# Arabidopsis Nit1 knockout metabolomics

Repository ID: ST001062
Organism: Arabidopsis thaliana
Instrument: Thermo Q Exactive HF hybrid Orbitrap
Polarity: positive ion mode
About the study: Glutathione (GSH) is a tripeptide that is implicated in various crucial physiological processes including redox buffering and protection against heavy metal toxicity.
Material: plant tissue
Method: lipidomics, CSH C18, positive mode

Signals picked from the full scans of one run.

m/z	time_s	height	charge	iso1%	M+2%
327.3050	387	5.7e5	-	-	-
279.1528	387	5.4e5	-	-	-
395.3680	387	5.1e5	-	-	-
131.1631	387	1.5e6	-	-	-
980.6484	388	6.4e5	1	89	46
915.5259	388	4.8e6	1	74	39
892.5350	388	3.7e6	-	-	-
552.5148	388	2.0e6	1	43	10
223.3818	388	6.6e5	2	32	-
565.5679	388	5.6e5	1	43	-
562.5356	388	7.0e5	1	58	-
700.6486	390	4.9e5	1	29	-
619.5295	391	5.5e5	1	32	-
862.6184	391	1.7e6	1	70	25
664.5886	391	6.2e5	1	42	-
686.6462	391	5.4e5	1	46	-
301.1414	392	4.2e6	-	-	-
568.4285	392	2.2e6	-	-	-
880.6301	392	1.9e6	1	68	33
214.1020	392	1.2e6	-	-	-
902.6118	392	6.6e5	1	53	26
436.3428	392	5.2e5	-	-	-
781.5813	392	6.6e5	1	38	-
165.1277	393	4.1e6	1	11	-
730.6513	393	3.6e6	1	53	-
696.5925	393	3.0e6	1	52	14
617.6029	393	1.7e6	1	45	11
701.5493	393	1.2e6	1	52	-
858.6232	393	6.6e5	1	58	-
854.6651	393	4.8e5	-	-	-
760.6991	394	1.4e6	1	53	20
782.6461	394	1.3e6	1	51	-
302.1449	394	6.9e5	-	-	-
675.6063	394	5.6e5	-	-	-
759.6823	394	5.5e5	-	-	-
787.6017	394	5.2e5	-	-	-
805.6136	395	1.1e6	1	61	-
434.8255	395	6.1e5	2	73	-
410.7788	396	6.7e5	2	49	-
381.3158	396	5.1e5	1	24	-
800.6574	396	2.5e6	1	55	-
753.6180	396	2.0e6	1	59	14
824.6180	396	1.4e6	1	61	-
363.2689	396	1.1e6	1	26	-
748.6615	396	3.8e6	1	61	18
848.6598	396	1.4e6	1	53	16
826.6779	396	1.1e6	1	52	40
798.6025	397	3.9e6	1	49	12
654.6045	397	2.3e6	1	41	11
702.6023	397	1.7e6	1	45	12
676.5848	397	9.6e5	1	43	-
821.5874	397	6.9e5	1	19	-
562.5358	397	1.6e6	-	-	-
820.5854	397	8.2e5	-	-	-
285.2582	397	7.8e5	1	29	-
758.6830	397	5.9e5	-	-	-
695.6141	398	4.4e6	1	55	-
131.1626	398	1.7e6	-	-	-
585.5015	398	8.2e5	1	37	-
822.6442	398	6.9e5	1	56	-
767.6563	398	6.1e5	-	-	-
735.6067	399	1.9e6	1	55	-
327.3052	399	1.3e6	1	23	-
635.6141	399	1.2e6	1	51	-
563.5394	399	7.7e5	1	22	-
624.5575	399	1.4e6	1	42	6
807.6307	399	9.6e5	1	54	-
629.5129	399	6.8e5	1	40	-
802.6691	399	6.8e5	1	40	-
812.6941	400	4.7e6	1	60	15
805.5898	400	1.9e6	1	50	22
788.6096	400	1.2e6	-	-	-
847.5752	400	7.2e5	-	-	-
219.1384	400	5.8e5	-	-	-
299.2012	400	5.1e5	-	-	-
340.3087	400	4.9e5	-	-	-
191.1070	401	4.0e6	1	13	-
407.3678	401	2.0e6	-	-	-
599.4832	401	1.4e6	1	46	-
475.4310	401	1.4e6	-	-	-
667.5458	401	1.3e6	1	43	18
205.1227	401	1.1e6	-	-	-
531.4209	401	1.0e6	1	38	-
271.2425	401	9.3e5	1	25	-
557.4365	401	9.2e5	1	47	-
421.3108	401	8.2e5	-	-	-
217.1953	401	7.4e5	1	13	-
395.3679	401	7.1e5	1	32	-
463.3580	401	7.0e5	-	-	-
203.1797	401	6.1e5	-	-	-
395.2953	401	5.7e5	-	-	-
625.4990	401	5.2e5	1	47	-
187.4026	401	5.2e5	-	-	-
214.1020	401	1.3e6	-	-	-
149.1328	401	5.1e5	-	-	-
766.6530	402	4.1e6	-	-	-
151.0756	402	1.1e6	1	10	-
489.3735	402	1.1e6	1	37	-
463.4308	402	6.7e5	1	31	-
848.5805	402	6.0e5	-	-	-
